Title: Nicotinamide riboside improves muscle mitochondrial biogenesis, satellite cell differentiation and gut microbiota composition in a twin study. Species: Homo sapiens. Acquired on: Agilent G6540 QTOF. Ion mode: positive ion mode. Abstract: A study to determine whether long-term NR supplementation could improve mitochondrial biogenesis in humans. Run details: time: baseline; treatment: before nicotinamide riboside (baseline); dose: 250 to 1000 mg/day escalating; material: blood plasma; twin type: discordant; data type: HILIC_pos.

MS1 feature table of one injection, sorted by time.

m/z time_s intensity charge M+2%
440.383 701 5.8e2 - -
352.321 701 4.8e2 - -
406.205 701 4.7e2 - -
484.408 701 4.1e2 - -
429.344 701 4.0e2 - -
378.326 701 8.3e2 - -
547.399 701 5.8e2 - -
169.086 701 5.8e2 - -
272.186 701 4.1e2 - -
322.286 702 1.0e3 - -
453.394 702 9.1e2 - -
356.317 702 4.0e2 - -
256.174 703 5.3e2 - -
153.101 703 4.7e2 - -
369.346 703 4.5e2 - -
359.097 703 4.2e2 - -
227.172 703 1.8e3 - -
251.184 703 6.2e2 - -
164.143 703 5.7e2 - -
498.397 703 4.8e2 - -
163.131 703 4.4e2 - -
240.159 703 4.0e2 - -
372.274 704 8.3e2 - -
283.177 704 5.1e2 - -
172.169 704 4.9e2 - -
242.222 705 1.0e3 - -
167.119 705 3.9e2 - -
290.286 705 3.7e2 - -
245.194 705 8.4e2 - -
297.242 705 6.3e2 - -
508.546 705 4.1e2 - -
132.065 705 3.9e2 - -
381.343 706 9.1e2 - -
452.357 706 5.3e2 - -
256.228 706 5.3e2 - -
174.957 706 4.6e2 - -
110.060 706 4.0e2 - -
127.086 706 5.1e2 - -
395.167 706 4.4e2 - -
266.223 707 1.2e3 - -
